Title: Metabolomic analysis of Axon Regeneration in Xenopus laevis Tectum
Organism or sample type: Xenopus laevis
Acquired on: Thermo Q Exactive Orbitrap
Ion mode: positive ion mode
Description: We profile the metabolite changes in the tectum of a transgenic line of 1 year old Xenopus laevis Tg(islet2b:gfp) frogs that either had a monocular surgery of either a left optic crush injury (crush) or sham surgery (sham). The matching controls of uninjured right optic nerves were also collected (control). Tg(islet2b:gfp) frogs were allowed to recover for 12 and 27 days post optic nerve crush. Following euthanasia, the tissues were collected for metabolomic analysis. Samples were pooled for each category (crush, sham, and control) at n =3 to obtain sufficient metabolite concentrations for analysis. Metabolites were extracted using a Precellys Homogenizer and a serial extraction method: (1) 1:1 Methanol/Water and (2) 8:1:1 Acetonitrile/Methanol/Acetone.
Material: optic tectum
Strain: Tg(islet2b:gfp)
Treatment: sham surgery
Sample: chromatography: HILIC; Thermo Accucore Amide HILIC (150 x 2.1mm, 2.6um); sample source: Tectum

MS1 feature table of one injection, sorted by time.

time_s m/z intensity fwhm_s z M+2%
86 174.1485 6.6e5 5 - -
86 251.1847 6.4e5 4 - -
86 481.2607 6.3e5 4 - -
86 424.3621 6.3e5 4 - -
86 179.0634 6.3e5 4 - -
86 556.4404 6.3e5 4 - -
86 71.0820 6.3e5 4 - -
86 130.1589 6.2e5 5 - -
86 752.5141 6.2e5 4 - -
86 193.1809 6.1e5 5 - -
86 400.3047 6.1e5 4 - -
86 195.1488 6.1e5 4 - -
86 786.4744 6.1e5 4 1 -
86 150.1274 6.1e5 5 - -
86 337.1455 6.0e5 4 - -
86 204.0586 6.0e5 4 - -
86 172.1692 6.0e5 4 - -
86 240.9664 5.9e5 5 - -
86 372.2582 5.9e5 4 - -
86 503.3330 5.9e5 5 1 -
86 122.0964 5.9e5 4 - -
86 202.1797 5.9e5 4 - -
86 280.2993 5.9e5 5 - -
86 331.2081 5.9e5 6 - -
86 680.4787 5.8e5 4 1 -
86 484.3830 5.7e5 4 - -
86 659.3517 5.7e5 4 - -
86 541.2605 5.7e5 4 - -
86 440.3569 5.6e5 4 - -
86 519.3282 5.6e5 5 - -
86 228.2317 5.5e5 4 - -
86 542.4247 5.5e5 4 - -
86 414.2141 5.5e5 4 - -
86 434.2655 5.5e5 4 - -
86 528.4095 5.3e5 4 - -
86 807.4037 5.3e5 7 - -
86 242.2473 5.3e5 6 - -
86 169.1696 5.2e5 5 - -
86 591.3854 5.2e5 6 - -
86 399.2495 5.2e5 4 - -
86 586.4508 5.1e5 4 - -
86 473.3436 5.1e5 6 - -
86 405.2601 5.0e5 5 - -
86 708.5097 5.0e5 5 - -
86 283.1745 5.0e5 4 - -
86 328.3202 5.0e5 5 - -
86 459.3072 4.9e5 6 - -
86 254.2836 4.9e5 5 - -
86 396.3309 4.9e5 4 - -
86 453.1663 4.8e5 4 - -
86 577.3699 4.8e5 5 - -
86 214.2161 4.8e5 5 - -
86 145.1333 4.8e5 4 - -
86 659.5818 4.8e5 4 1 -
86 531.3856 4.7e5 7 - -
86 658.5081 4.7e5 4 - -
86 165.1383 4.6e5 4 - -
86 669.4170 4.6e5 4 - -
86 479.3578 4.6e5 4 - -
86 477.3423 4.5e5 4 - -
86 148.9931 4.5e5 6 - -
86 101.1076 4.5e5 7 - -
86 703.3778 4.5e5 5 - -
86 585.2874 4.4e5 7 - -
86 140.0679 4.4e5 5 - -
86 213.1381 4.4e5 4 - -
86 200.2004 4.3e5 5 - -
86 533.3438 4.3e5 6 - -
86 316.3202 4.3e5 6 - -
86 366.3204 4.3e5 4 - -
86 308.2424 4.3e5 4 - -
86 182.1900 4.2e5 7 - -
86 380.3361 4.2e5 4 - -
86 352.1814 4.2e5 4 - -
86 773.4427 4.2e5 5 - -
86 563.3545 4.2e5 6 - -
86 489.3173 4.2e5 8 - -
86 155.1539 4.2e5 4 - -
86 635.4117 4.1e5 6 - -
86 313.1978 4.1e5 5 - -
86 608.3838 4.1e5 4 - -
86 429.3176 4.1e5 5 - -
86 276.2682 4.0e5 5 - -
86 415.3019 4.0e5 6 - -
86 459.3278 4.0e5 5 - -
86 190.0859 4.0e5 4 - -
86 384.3461 3.9e5 5 - -
86 449.3475 3.9e5 4 - -
86 196.2055 3.9e5 7 - -
86 358.3307 3.9e5 7 - -
86 123.9714 3.9e5 5 - -
86 334.2862 3.8e5 5 - -
86 405.0523 3.8e5 4 - -
86 475.3019 3.8e5 7 - -
86 713.4431 3.8e5 7 - -
86 503.3541 3.7e5 8 - -
86 460.3103 3.7e5 4 - -
86 376.2581 3.7e5 5 - -
86 461.3474 3.6e5 4 - -
86 416.2843 3.6e5 4 - -
86 168.1511 3.6e5 8 - -
86 141.1020 3.5e5 4 - -
86 186.1848 3.5e5 5 - -
86 120.0808 3.5e5 4 - -
86 286.3096 3.5e5 5 - -
86 621.3965 3.5e5 8 - -
86 472.3621 3.4e5 4 - -
86 387.0862 3.4e5 4 - -
86 445.3125 3.4e5 6 - -
86 352.3052 3.4e5 4 - -
86 231.1267 3.4e5 4 - -
86 219.0947 3.3e5 7 - -
86 376.3565 3.3e5 6 - -
86 572.4358 3.3e5 4 - -
86 401.2866 3.3e5 5 - -
86 644.4924 3.3e5 4 - -
86 516.3883 3.2e5 5 - -
86 252.1436 3.2e5 4 - -
86 230.2473 3.2e5 4 - -
86 270.2424 3.2e5 7 - -
86 362.3042 3.2e5 8 - -
86 830.5015 3.2e5 5 - -
86 688.5190 3.2e5 5 - -
86 136.1119 3.1e5 8 - -
86 354.2993 3.1e5 4 - -
86 116.1434 3.0e5 4 - -
86 796.5398 3.0e5 4 - -
86 221.0738 3.0e5 3 - -
86 294.2789 2.9e5 6 - -
86 226.9509 2.9e5 5 - -
86 117.1023 2.9e5 6 - -
86 200.2368 2.9e5 5 - -
86 286.2732 2.9e5 5 - -
86 215.1250 2.9e5 7 - -
86 169.1332 2.9e5 5 - -
86 126.1277 2.9e5 7 - -
86 183.1489 2.9e5 6 - -
86 91.0536 2.8e5 6 - -
86 495.0890 2.8e5 5 - -
86 240.2682 2.8e5 8 - -
86 439.2210 2.8e5 6 - -
86 674.5033 2.8e5 8 - -
86 616.4613 2.7e5 6 - -
86 525.2869 2.7e5 4 - -
86 652.4100 2.7e5 4 - -
86 483.1641 2.7e5 4 - -
86 134.0961 2.7e5 5 - -
86 342.1009 2.7e5 4 - -
86 158.9637 2.7e5 4 - -
86 202.1433 2.6e5 6 - -
86 702.5347 2.6e5 5 - -
86 156.0418 2.5e5 4 - -
86 144.1380 2.5e5 5 - -
86 452.3208 2.5e5 5 - -
86 496.4194 2.4e5 6 - -
86 630.4770 2.4e5 4 - -
86 301.0744 2.4e5 6 - -
86 782.6485 2.4e5 4 - -
86 137.0456 2.4e5 4 - -
86 455.1950 2.4e5 7 - -
89 240.1798 5.0e5 4 - -
89 416.2267 2.5e5 4 - -
89 173.0781 2.4e5 4 - -
89 709.5129 2.0e5 4 - -
89 222.1694 1.8e5 4 - -
89 600.4662 1.6e5 4 - -
89 946.7752 1.6e5 4 1 -
89 296.2423 1.6e5 4 - -
89 148.0964 1.4e5 5 - -
89 106.0864 1.2e5 4 - -
89 115.1230 1.1e5 4 - -
89 277.0769 1.0e5 5 - -
89 394.3222 1.0e5 5 - -
89 250.2006 1.0e5 4 - -
89 271.2817 9.6e4 7 - -
89 462.2966 9.1e4 8 - -
89 224.1850 9.1e4 5 - -
89 560.4138 9.1e4 4 - -
89 431.2455 9.0e4 7 - -
89 155.1175 9.0e4 7 - -
89 436.2621 8.9e4 8 - -
89 342.2111 8.9e4 7 - -
89 82.0530 8.9e4 6 - -
89 472.2738 8.8e4 4 - -
89 97.0399 8.2e4 4 - -
89 326.2527 7.8e4 5 - -
89 272.2575 7.6e4 5 - -
89 506.3231 7.1e4 10 - -
95 198.0971 4.5e5 4 - -
95 305.1559 3.5e5 4 - -
95 261.1299 3.1e5 4 - -
95 132.0029 2.3e5 4 - -
95 368.3509 1.7e5 4 - -
95 453.2079 1.6e5 4 - -
95 123.0551 1.6e5 4 - -
95 277.1038 1.6e5 4 - -
95 146.0184 1.5e5 4 - -
95 312.2886 1.1e5 9 - -
95 132.1016 1.0e5 4 - -
95 587.2728 1.0e5 9 - -
95 543.2466 8.3e4 4 - -
95 233.0778 7.6e4 4 - -
95 155.1440 7.4e4 10 - -
99 146.1172 6.6e5 4 - -
99 305.3022 4.9e5 5 - -
99 342.3356 3.8e5 5 - -
99 282.3147 3.2e5 5 - -
99 233.2005 3.1e5 9 1 -
99 349.1822 1.9e5 4 - -
99 326.3770 1.5e5 9 1 -
99 340.3200 1.4e5 5 - -
99 361.3644 1.4e5 9 - -
99 365.1561 1.4e5 5 - -
99 284.3221 1.3e5 9 - -
99 321.1300 1.2e5 5 - -
99 153.1382 1.0e5 5 - -
99 348.3249 9.9e4 8 - -
99 203.1749 9.3e4 6 - -
99 132.1017 8.3e4 5 - -
99 597.3381 8.2e4 5 1 -
99 270.2783 8.1e4 5 - -
99 296.2938 7.6e4 5 - -
100 111.0917 2.4e5 8 - -
100 409.1821 1.5e5 5 - -
100 497.2343 1.2e5 4 - -
100 301.3285 1.1e5 5 - -
100 553.3120 1.0e5 4 - -
100 116.1070 9.3e4 5 - -
100 631.2991 7.9e4 5 - -
100 675.3252 7.5e4 5 1 -
100 641.3643 7.2e4 5 - -
106 118.1228 1.1e6 4 1 -
106 261.1304 1.1e6 4 1 -
106 305.1564 1.0e6 4 1 -
106 133.0759 1.0e6 4 1 -
106 125.1073 9.5e5 4 1 -
106 263.0884 9.5e5 4 1 -
106 346.3097 8.5e5 4 1 -
106 198.0974 8.3e5 4 - -
106 353.1445 7.5e5 4 1 -
106 111.0919 7.3e5 4 - -
106 228.2682 7.3e5 4 1 -
106 324.1504 7.2e5 5 1 -
106 273.1667 7.1e5 4 1 -
106 118.0864 7.0e5 4 - -
106 352.1816 6.2e5 4 1 -
106 340.3204 6.2e5 4 1 -
106 365.1565 5.9e5 4 1 -
106 368.3516 5.8e5 4 1 -
106 488.3570 5.8e5 5 1 -
106 132.0031 5.7e5 4 - -
106 326.3775 5.6e5 4 1 -
106 195.1225 5.5e5 4 - -
106 141.1384 5.5e5 4 - -
106 462.3485 5.4e5 5 1 32
106 208.1177 5.4e5 4 - -
106 318.2786 5.3e5 4 1 -
106 409.1826 5.3e5 4 1 -
106 349.1825 5.1e5 4 1 -
106 314.3046 5.1e5 4 1 -
106 212.1489 5.0e5 4 - -
106 239.1485 5.0e5 4 - -
106 321.1304 4.9e5 4 1 -
106 153.1385 4.9e5 4 - -
106 203.1752 4.9e5 4 - -
106 144.9820 4.7e5 4 - -
106 116.1071 4.4e5 4 - -
106 132.1019 4.3e5 4 - -
106 393.2086 4.2e5 4 1 -
106 453.2087 4.1e5 4 1 -
106 698.4225 4.1e5 4 - -
106 277.1044 4.0e5 4 - -
106 328.2322 4.0e5 4 1 23
106 312.2890 3.9e5 4 - -
106 240.1801 3.7e5 5 - -
106 130.1590 3.7e5 4 - -
106 313.3205 3.7e5 5 1 -
106 270.2787 3.6e5 4 1 16
106 444.3309 3.6e5 5 1 -
106 296.2941 3.6e5 4 1 -
106 348.3253 3.5e5 4 1 -
106 440.4088 3.4e5 4 1 -
106 251.1849 3.3e5 4 - -
106 393.2851 3.2e5 4 1 -
106 337.1457 3.2e5 4 1 -
106 119.1180 3.1e5 4 - -
106 277.1136 3.1e5 4 1 -
106 553.3126 3.0e5 4 1 -
106 90.9771 2.9e5 4 - -
106 597.3387 2.9e5 4 1 -
106 285.2896 2.9e5 4 1 -
106 497.2349 2.9e5 4 1 -
106 631.2998 2.7e5 4 1 26
106 242.2837 2.7e5 4 1 -
106 233.0782 2.6e5 4 - -
106 366.2914 2.6e5 4 1 32
106 196.2057 2.6e5 4 1 -
106 129.1386 2.5e5 4 - -
106 421.3163 2.5e5 4 1 -
106 155.1443 2.5e5 4 - -
106 121.9745 2.5e5 4 - -
106 587.2735 2.5e5 4 1 33
106 271.2739 2.4e5 4 1 -
106 493.3126 2.3e5 4 - -
106 437.2348 2.3e5 4 1 -
106 123.0553 2.3e5 4 - -
106 641.3651 2.3e5 4 1 -
106 258.2786 2.3e5 4 - -
106 543.2475 2.3e5 4 1 32
106 541.2611 2.3e5 4 - -
106 127.1230 2.2e5 4 - -
106 356.3152 2.2e5 4 - -
106 368.4242 2.2e5 4 1 -
106 215.1251 2.2e5 4 - -
106 521.3348 2.1e5 5 - -
106 299.3053 2.1e5 5 - -
106 338.2600 2.1e5 4 1 32
106 370.3673 2.1e5 4 - -
106 146.9802 2.1e5 5 - -
106 481.2609 2.1e5 4 - -
106 460.2680 2.1e5 5 - -
106 220.0899 2.0e5 4 - -
106 160.1330 2.0e5 4 - -
106 228.2319 2.0e5 4 - -
106 202.1798 2.0e5 4 - -
106 509.2866 1.9e5 4 - -
106 675.3258 1.9e5 4 1 32
106 172.9796 1.9e5 5 - -
106 372.2583 1.9e5 4 - -
106 195.1490 1.9e5 4 - -
106 91.0545 1.9e5 4 - -
106 527.2736 1.8e5 4 - -
106 434.2658 1.8e5 4 - -
106 270.3148 1.8e5 5 - -
106 374.3410 1.7e5 4 - -
106 685.3910 1.7e5 4 1 -
106 268.2112 1.7e5 5 - -
106 313.1979 1.7e5 4 - -
106 148.0966 1.7e5 4 - -
106 371.0914 1.7e5 4 - -
106 240.9667 1.6e5 4 - -
106 104.9926 1.6e5 4 - -
106 302.2837 1.6e5 4 - -
106 786.4743 1.6e5 5 - -
106 330.3148 1.6e5 4 - -
106 468.4399 1.5e5 4 - -
106 186.1850 1.5e5 7 - -
106 416.2269 1.5e5 4 - -
106 188.1642 1.5e5 6 - -
106 114.1279 1.5e5 4 - -
106 174.1487 1.5e5 6 - -
106 525.2870 1.5e5 4 - -
106 537.3387 1.5e5 4 - -
106 524.3149 1.5e5 5 1 -
106 193.1811 1.5e5 4 - -
106 283.1745 1.5e5 4 - -
106 173.0782 1.4e5 4 - -
106 173.1071 1.4e5 4 - -
106 301.0746 1.4e5 6 - -
106 158.1537 1.4e5 4 - -
106 449.2863 1.4e5 4 - -
106 272.2942 1.3e5 5 - -
106 719.3520 1.3e5 4 - -
106 523.3213 1.3e5 6 - -
106 482.4040 1.3e5 4 - -
106 331.2083 1.3e5 4 - -
106 172.1693 1.3e5 4 - -
106 438.3779 1.3e5 4 - -
106 483.2474 1.3e5 4 - -
106 242.2474 1.2e5 5 - -
106 312.3619 1.2e5 4 - -
106 285.3271 1.2e5 13 - -
106 465.2605 1.2e5 4 - -
106 254.2837 1.2e5 5 - -
106 200.2006 1.2e5 5 - -
106 190.0860 1.2e5 5 - -
106 405.2603 1.1e5 4 - -
106 252.1437 1.1e5 4 - -
106 581.3647 1.1e5 4 - -
106 145.1334 1.1e5 5 - -
106 296.2426 1.1e5 5 - -
106 150.1276 1.1e5 5 - -
106 140.0680 1.1e5 5 - -
106 398.2406 1.1e5 5 - -
106 165.1384 1.1e5 5 - -
106 222.1695 1.1e5 5 - -
106 168.0653 1.1e5 6 - -
106 414.3357 1.1e5 4 - -
106 570.4561 1.0e5 5 - -
106 499.2212 1.0e5 4 - -
106 277.0774 1.0e5 5 - -
106 169.1697 1.0e5 4 - -
106 460.3102 1.0e5 4 - -
106 141.1021 1.0e5 7 - -
106 122.0965 1.0e5 4 - -
106 214.2162 1.0e5 5 - -
106 155.1540 1.0e5 4 - -
106 390.3358 1.0e5 4 - -
106 280.2995 1.0e5 4 - -
106 462.2409 1.0e5 4 - -
